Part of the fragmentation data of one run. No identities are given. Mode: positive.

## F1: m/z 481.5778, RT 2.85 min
strong (>30%): 155.086 226.190 229.102 238.101 273.169 318.049 325.157 381.711 382.184 386.201 410.178 417.489 424.223 469.265

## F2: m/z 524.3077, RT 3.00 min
strong (>30%): 217.118 314.168
medium (5-30%): 93.070 126.051 127.084 150.994 183.038 183.150 211.146 215.146 315.181 318.120 339.093 440.218

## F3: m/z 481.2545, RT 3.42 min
strong (>30%): 139.038 252.119
medium (5-30%): 84.044 120.079 142.952 157.105 192.067 214.168 221.985 252.146 253.122 300.160 366.683 406.109

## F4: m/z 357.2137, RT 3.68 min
strong (>30%): 216.123 261.020 262.024 355.065
medium (5-30%): 111.116 123.058 123.114 141.072 142.072 188.066 212.044 245.095 257.092 264.028

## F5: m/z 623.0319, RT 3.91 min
strong (>30%): 540.003 558.017 623.029
medium (5-30%): 131.022 218.058 351.955 353.963 393.966 411.990 415.973 455.987 475.999 477.986 541.015

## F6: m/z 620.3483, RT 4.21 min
strong (>30%): 475.991 477.988 478.990 540.003 541.004 558.016
medium (5-30%): 108.007 245.934 246.917 285.947 291.935 393.972 413.975 547.248

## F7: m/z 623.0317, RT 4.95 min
strong (>30%): 477.982 540.006 623.038
medium (5-30%): 112.014 289.941 318.741 331.956 393.976 414.985 455.987 475.993 479.013 541.018 558.016

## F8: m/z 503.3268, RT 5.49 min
strong (>30%): 244.170 260.165
medium (5-30%): 245.174 261.169
weak (<5%): 159.067 162.053 184.071 213.094 214.157 217.126 244.303 259.118 260.236 379.039

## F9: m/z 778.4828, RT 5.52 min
strong (>30%): 260.165
medium (5-30%): 153.016 167.049 172.982 259.202 261.167 268.172 339.199 476.098 533.240 557.254 614.919 623.203 699.043

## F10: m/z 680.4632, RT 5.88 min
strong (>30%): 680.468
medium (5-30%): 99.987 124.094 171.047 258.865 288.126 311.247 357.199 367.239 431.784 490.892 499.065 623.029 661.401

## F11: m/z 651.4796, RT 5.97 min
strong (>30%): 335.219 337.234
medium (5-30%): 102.091 120.082 149.017 164.931 168.009 186.092 302.123 338.240 367.201 413.126 413.287 446.203

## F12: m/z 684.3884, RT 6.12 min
strong (>30%): 270.185
medium (5-30%): 268.171 269.173 270.227 271.188 437.191
weak (<5%): 64.890 172.087 186.087 186.953 195.869 231.108 272.193 520.959

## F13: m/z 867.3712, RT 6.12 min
strong (>30%): 453.167 454.171
medium (5-30%): 137.895 151.006 357.177 402.903 437.191 438.197 439.202 455.081 455.167 471.239 482.836 791.844

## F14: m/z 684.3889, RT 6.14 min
strong (>30%): 268.170 270.185 437.195
medium (5-30%): 172.079 268.107 269.181 269.234 270.832 271.123 271.186 272.196 277.225 438.198 680.452

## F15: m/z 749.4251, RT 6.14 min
strong (>30%): 437.197
medium (5-30%): 119.086 132.069 182.152 184.074 185.072 272.165 300.137 335.225 438.200 439.136 439.259 521.145 622.137

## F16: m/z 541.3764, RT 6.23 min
strong (>30%): 270.185 272.201
medium (5-30%): 271.187 273.204
weak (<5%): 94.942 141.055 184.078 185.080 229.012 271.247 274.207 312.118 407.970 473.386

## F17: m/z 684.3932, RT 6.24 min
strong (>30%): 270.184 272.199
medium (5-30%): 55.921 135.083 184.078 200.016 249.105 271.189 271.276 273.213 293.122 293.162 414.181 601.964

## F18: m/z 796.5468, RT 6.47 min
strong (>30%): 253.011 539.786 796.545
medium (5-30%): 185.044 201.072 310.224 415.209 447.287 466.693 549.333 575.495 729.927 749.357 794.244

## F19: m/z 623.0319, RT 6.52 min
strong (>30%): 322.267 323.272 477.988 540.010 558.014 623.030
medium (5-30%): 178.155 274.934 339.247 353.951 416.028 455.991 475.998 538.001

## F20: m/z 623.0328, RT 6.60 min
strong (>30%): 252.271 314.207 322.270 331.950 477.986 540.005 558.013 623.035
medium (5-30%): 311.950 324.695 352.941 393.975 415.985 475.997

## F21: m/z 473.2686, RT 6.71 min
strong (>30%): 433.232
medium (5-30%): 120.968 166.105 202.105 258.044 313.271 314.285 335.263 353.263 415.220 416.233 424.664 432.226 434.227

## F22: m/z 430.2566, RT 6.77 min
strong (>30%): 260.167
medium (5-30%): 131.004 159.084 162.074 175.059 196.869 214.145 230.993 261.166 313.172 323.232 332.152 389.176 403.234

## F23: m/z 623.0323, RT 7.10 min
strong (>30%): 540.006 558.012 623.028
medium (5-30%): 239.071 246.196 280.278 334.766 413.987 415.974 475.996 477.997 541.008 555.327 558.104

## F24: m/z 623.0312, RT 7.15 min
strong (>30%): 321.238 322.243 540.006 623.031
medium (5-30%): 245.940 320.930 323.250 328.222 331.958 393.969 413.983 455.985 475.993 477.991

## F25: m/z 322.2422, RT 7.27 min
strong (>30%): 159.067 172.076 184.076 185.082 198.092 212.105
medium (5-30%): 137.012 160.075 168.082 182.098 183.068 186.089 225.115 226.123

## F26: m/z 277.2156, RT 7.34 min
strong (>30%): 149.023
medium (5-30%): 91.052 100.939 109.098 121.029 146.059 150.028 174.105 175.062 177.087 186.079 188.069 189.078 200.064

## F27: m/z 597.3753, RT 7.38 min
strong (>30%): 319.223
medium (5-30%): 91.058 229.111 252.230 279.228 286.886 299.263 301.141 319.274 320.229 332.192 362.932 595.385 595.440

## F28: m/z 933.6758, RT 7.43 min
strong (>30%): 341.205 342.210
medium (5-30%): 156.082 297.233 320.222 323.224 341.251 421.935 475.229 561.908 570.807 638.448 697.460 701.382

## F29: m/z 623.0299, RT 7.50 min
strong (>30%): 127.010 319.224 320.228 329.959 415.972 477.991 478.999 540.003 623.033
medium (5-30%): 135.113 185.009 323.182 351.966 413.975

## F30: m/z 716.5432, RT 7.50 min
strong (>30%): 420.309
medium (5-30%): 70.040 83.095 144.103 184.072 201.117 213.204 301.150 319.223 341.209 342.213 421.312 577.516 578.522

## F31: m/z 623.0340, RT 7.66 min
strong (>30%): 477.988 540.007 558.015 619.439 623.032
medium (5-30%): 101.097 125.995 212.914 310.049 321.240 325.236 354.950 413.970 457.980

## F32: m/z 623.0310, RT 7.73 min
strong (>30%): 321.241
medium (5-30%): 254.249 322.242 323.241 324.253 342.322 475.994 477.980 478.073 540.004 541.004 558.016 619.430 623.034

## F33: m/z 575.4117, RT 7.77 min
strong (>30%): 575.414
medium (5-30%): 208.003 223.187 258.146 273.228 288.160 321.240 322.244 343.242 351.664 377.983 452.185 459.988 573.247

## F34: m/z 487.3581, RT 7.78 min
strong (>30%): 487.361
medium (5-30%): 174.058 179.085 186.084 253.144 293.207 341.245 343.230 344.237 371.159 411.003 415.173 459.191 483.819

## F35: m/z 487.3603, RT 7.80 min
strong (>30%): 487.358
medium (5-30%): 90.059 121.104 155.007 162.115 168.133 211.862 254.890 284.970 314.201 321.237 354.155 377.431 425.305

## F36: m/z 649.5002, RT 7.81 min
strong (>30%): 321.239
medium (5-30%): 184.079 264.271 317.316 319.231 322.247 323.243 324.194 347.243 351.245 368.243 368.338 395.990 551.194

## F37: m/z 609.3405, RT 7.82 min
strong (>30%): 609.340
medium (5-30%): 123.118 175.067 243.059 256.874 263.160 265.266 311.255 321.239 343.233 369.197 370.160 516.002 523.025

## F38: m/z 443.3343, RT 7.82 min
strong (>30%): 443.334
medium (5-30%): 81.073 95.083 103.094 106.074 125.071 137.087 144.012 202.108 283.261 284.254 339.372 340.314 341.328

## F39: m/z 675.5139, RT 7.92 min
strong (>30%): 321.239 322.242 377.265
medium (5-30%): 163.111 186.171 235.117 343.224 351.247 375.252 378.270 379.248 498.151 549.012
weak (<5%): 265.276

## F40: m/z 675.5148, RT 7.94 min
strong (>30%): 321.239 377.267
medium (5-30%): 124.090 132.989 138.085 211.099 264.276 321.152 322.242 323.274 339.932 376.240 378.265 379.198

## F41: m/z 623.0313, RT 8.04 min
strong (>30%): 80.951 264.274 351.956 373.972 395.979 455.995 477.995 481.056 491.219 540.009 541.006 558.018 623.038
medium (5-30%): 265.279

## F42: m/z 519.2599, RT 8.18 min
strong (>30%): 519.261
medium (5-30%): 95.083 103.041 124.112 150.091 151.070 153.129 242.307 325.290 352.933 363.177 364.176 433.314 477.843

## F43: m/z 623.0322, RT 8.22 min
strong (>30%): 146.184 351.960 393.967 415.967 455.987 475.989 477.990 540.008 558.015 623.030
medium (5-30%): 175.125 261.154 373.963 414.958

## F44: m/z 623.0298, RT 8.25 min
strong (>30%): 264.266 265.272 288.935 331.955 353.953 393.979 413.979 457.987 476.003 478.974 540.007 541.006 558.012 623.027

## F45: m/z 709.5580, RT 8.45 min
strong (>30%): 353.266 379.282
medium (5-30%): 354.269 378.344 380.283 381.286
weak (<5%): 97.098 158.896 319.824 349.268 350.265 355.273 377.254 378.298

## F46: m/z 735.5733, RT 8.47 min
strong (>30%): 184.074 379.283
medium (5-30%): 378.330 380.283 591.526
weak (<5%): 185.073 187.089 349.211 353.261 362.278 379.341 381.292 405.268 439.305

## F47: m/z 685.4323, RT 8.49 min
strong (>30%): 353.265 685.435
medium (5-30%): 184.212 293.046 294.198 295.932 354.267 355.267 380.290 496.264 505.386 529.321 553.322 666.641

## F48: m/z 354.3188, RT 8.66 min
strong (>30%): 159.067 172.073 295.184
medium (5-30%): 79.057 95.095 97.104 111.120 130.064 167.129 173.083 186.086 265.251 281.274 298.242

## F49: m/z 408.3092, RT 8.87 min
strong (>30%): 75.948 114.109 156.876 173.131 184.071 185.077 250.184 264.268 264.309
medium (5-30%): 125.005 135.115 150.099 178.129 221.172

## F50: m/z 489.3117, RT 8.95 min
strong (>30%): 489.310
medium (5-30%): 95.087 145.069 182.058 231.120 231.165 251.052 266.793 289.129 301.177 307.102 419.868 425.364 450.323

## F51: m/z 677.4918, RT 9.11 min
strong (>30%): 175.134 395.276 396.283 607.389 663.450 664.453
medium (5-30%): 82.945 117.091 291.216 396.278 551.325 577.520 608.395 674.632

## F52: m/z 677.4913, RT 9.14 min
strong (>30%): 395.278 607.386 663.452 664.456
medium (5-30%): 117.092 252.268 265.985 306.099 381.289 402.200 407.294 551.323 578.517 608.393

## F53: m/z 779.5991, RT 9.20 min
strong (>30%): 421.293
medium (5-30%): 146.981 381.298 382.309 422.297 423.304
weak (<5%): 56.913 69.884 81.069 97.034 184.074 372.750 404.321 421.361

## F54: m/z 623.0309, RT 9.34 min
strong (>30%): 264.268 415.970 475.989 477.989 540.006 623.035
medium (5-30%): 86.099 107.083 242.285 249.143 349.970 539.144 558.002 621.288

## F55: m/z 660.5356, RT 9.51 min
strong (>30%): 439.203 495.265 551.327 552.330 607.388 608.391
medium (5-30%): 117.969 313.272 440.264 467.377 493.362 496.273 502.504 507.414

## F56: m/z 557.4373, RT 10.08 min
strong (>30%): 557.438
medium (5-30%): 87.042 152.107 175.138 213.073 222.086 305.084 369.219 402.232 431.924 457.378 457.799 496.342 515.327

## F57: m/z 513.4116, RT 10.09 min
strong (>30%): 513.412
medium (5-30%): 91.050 95.048 187.070 256.267 272.958 280.877 283.252 285.268 318.798 381.791 398.803 457.289 470.151

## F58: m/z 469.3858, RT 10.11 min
strong (>30%): 469.383
medium (5-30%): 83.059 85.100 88.078 107.100 137.121 182.100 194.186 270.248 282.208 283.237 284.812 308.800 425.281

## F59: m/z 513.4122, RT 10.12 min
strong (>30%): 513.412
medium (5-30%): 95.083 101.063 176.997 219.177 228.122 256.257 257.916 267.924 271.243 345.148 381.799 473.350 510.443

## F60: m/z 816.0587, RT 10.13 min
strong (>30%): 184.074
medium (5-30%): 117.092 175.133 186.126 203.129 205.156 215.144 244.164 258.162 264.182 273.186 293.700 579.535 813.687

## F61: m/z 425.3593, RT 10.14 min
strong (>30%): 425.360
medium (5-30%): 81.071 135.115 146.107 184.166 233.085 249.211 251.258 266.040 286.263 351.205 360.821 386.322 396.412

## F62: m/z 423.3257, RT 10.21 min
strong (>30%): 423.324
medium (5-30%): 138.094 156.101 407.291
weak (<5%): 136.868 140.956 157.095 208.109 210.150 275.942 299.204 365.244 378.176 393.293

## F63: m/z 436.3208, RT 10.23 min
strong (>30%): 436.320
medium (5-30%): 78.965 132.094 166.980 210.990 211.026 279.008 434.347
weak (<5%): 133.101 150.030 161.164 207.020 252.164 417.236

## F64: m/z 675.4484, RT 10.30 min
strong (>30%): 175.132 673.500
medium (5-30%): 89.049 206.141 215.160 216.171 229.144 265.249 273.211 292.318 340.335 577.508 607.392 673.608

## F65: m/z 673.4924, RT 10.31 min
strong (>30%): 673.496
medium (5-30%): 82.948 119.103 165.890 185.077 284.265 292.310 333.203 335.222 413.295 585.519 654.913 657.551 670.455

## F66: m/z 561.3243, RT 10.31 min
strong (>30%): 282.279 310.309 327.335 559.387 559.508 559.543
medium (5-30%): 90.054 132.101 230.784 237.071 309.321 314.975 561.319 561.327

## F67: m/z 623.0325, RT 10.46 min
strong (>30%): 252.271 264.268 265.273 282.277 476.001 477.988 540.008 604.604 623.034
medium (5-30%): 169.051 283.285 340.365 413.974 437.249

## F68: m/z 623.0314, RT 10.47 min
strong (>30%): 264.268 265.273 623.033
medium (5-30%): 50.981 187.957 190.901 211.096 252.273 254.005 282.279 477.986 494.002 540.009 541.015

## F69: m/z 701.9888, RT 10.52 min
strong (>30%): 184.074
medium (5-30%): 117.092 139.070 157.121 177.892 186.133 206.183 229.142 246.309 260.163 316.198 563.507 605.539 700.452

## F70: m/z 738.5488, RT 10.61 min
strong (>30%): 184.072 738.546
medium (5-30%): 117.088 164.008 185.093 196.860 535.293 601.452 619.499 642.550 693.425 734.568 735.466 735.536

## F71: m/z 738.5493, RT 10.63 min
strong (>30%): 738.547
medium (5-30%): 184.074 185.080 735.459 736.450
weak (<5%): 87.044 95.087 115.083 260.162 334.998 427.935 529.258 599.496 736.579

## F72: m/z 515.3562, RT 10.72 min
strong (>30%): 515.354
medium (5-30%): 108.046 109.101 140.958 205.188 256.259 256.281 283.258 327.804 347.146 386.276 426.788 437.395 469.144

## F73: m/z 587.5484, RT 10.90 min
strong (>30%): 587.545
medium (5-30%): 120.963 124.111 125.117 158.961 185.085 284.118 311.298 419.305 464.188 528.978 567.511 584.591 585.476

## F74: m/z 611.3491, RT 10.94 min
strong (>30%): 313.180 553.389
medium (5-30%): 184.129 253.198 312.185 314.185 315.186 427.311 429.284 531.553 534.325 554.387 609.340 609.434

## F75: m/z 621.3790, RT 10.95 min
strong (>30%): 264.269 282.279 313.179 540.010 553.384 619.373 619.433
medium (5-30%): 123.043 352.941 430.333 538.607 554.394 573.364 605.604

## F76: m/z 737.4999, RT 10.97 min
strong (>30%): 184.073 735.448
medium (5-30%): 133.083 164.010 185.073 208.103 294.202 511.277 553.401 635.586 733.475 734.452 734.550 735.527

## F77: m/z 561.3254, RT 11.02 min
strong (>30%): 282.281 310.309 327.335 559.378 559.515 561.327
medium (5-30%): 156.142 237.114 327.362 345.710 374.094 490.584 512.503 516.318

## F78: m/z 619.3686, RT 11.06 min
strong (>30%): 540.012 617.473 619.366
medium (5-30%): 87.026 160.832 198.224 227.925 262.264 264.267 269.312 282.276 310.315 409.856 477.995

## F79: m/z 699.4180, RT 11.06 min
strong (>30%): 699.411
medium (5-30%): 87.044 109.105 133.085 166.092 184.070 260.163 264.271 265.250 442.220 569.327 589.314 600.521 697.471

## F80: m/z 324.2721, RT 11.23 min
strong (>30%): 324.270
medium (5-30%): 82.947 98.007 99.011 106.027 112.023 113.028 147.080 174.045 174.862 190.031 252.158 306.208 322.107

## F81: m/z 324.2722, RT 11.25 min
strong (>30%): 112.025 324.271
medium (5-30%): 99.013 114.035 133.071 140.056 142.077 159.034 163.203 172.084 190.028 196.114 204.088 322.264

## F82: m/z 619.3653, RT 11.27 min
strong (>30%): 540.006 616.578 617.416 619.369
medium (5-30%): 156.159 189.166 201.004 243.279 264.268 265.272 309.950 333.940 438.809 448.321

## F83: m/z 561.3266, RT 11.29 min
strong (>30%): 559.377 559.515 561.323
medium (5-30%): 102.055 267.076 282.279 313.295 390.255 491.091 513.368 515.309 519.417 551.819 558.587

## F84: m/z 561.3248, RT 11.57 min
strong (>30%): 264.268 559.380 559.518 561.324
medium (5-30%): 97.106 161.129 223.127 262.251 265.270 282.276 283.279 305.188 515.320 558.493

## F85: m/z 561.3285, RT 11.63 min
strong (>30%): 264.270 559.382 559.519 561.321
medium (5-30%): 165.926 184.140 252.264 265.268 282.279 299.304 425.016 514.513 515.322 516.327

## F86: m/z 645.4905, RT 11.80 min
strong (>30%): 264.267 576.495 608.418
medium (5-30%): 135.112 135.129 160.995 171.122 198.991 282.289 283.253 534.307 559.384 578.494 589.434

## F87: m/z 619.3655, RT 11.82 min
strong (>30%): 579.435 616.583 619.361
medium (5-30%): 262.256 264.270 306.927 464.307 465.421 498.265 558.023 560.415 563.185 617.400 617.582

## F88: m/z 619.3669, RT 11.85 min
strong (>30%): 616.573 619.370
medium (5-30%): 239.231 264.269 292.261 351.958 359.193 371.967 395.958 477.993 515.335 538.006 540.006 574.355

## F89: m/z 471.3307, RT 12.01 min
strong (>30%): 471.329
medium (5-30%): 134.001 272.236 283.261 287.183 329.184 368.360 385.182 427.259 450.331 469.139 469.304 469.369 469.428

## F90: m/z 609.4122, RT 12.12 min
strong (>30%): 609.410
medium (5-30%): 79.054 121.101 136.118 145.083 148.060 369.345 413.344 439.322 459.259 465.366 497.284 607.342 607.386

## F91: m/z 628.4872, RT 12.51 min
strong (>30%): 560.499 561.501
medium (5-30%): 87.046 89.057 102.103 282.917 339.203 473.386 539.214 541.298 560.647 563.569 592.404 613.608

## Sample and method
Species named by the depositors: Homo sapiens
Instrument: maXis
Study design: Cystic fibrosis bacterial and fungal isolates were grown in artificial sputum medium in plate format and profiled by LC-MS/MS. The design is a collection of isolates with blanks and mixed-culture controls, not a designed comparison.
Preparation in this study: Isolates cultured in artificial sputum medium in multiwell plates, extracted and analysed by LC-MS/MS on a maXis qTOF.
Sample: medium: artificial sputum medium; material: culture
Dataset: CF Strains ASM Media
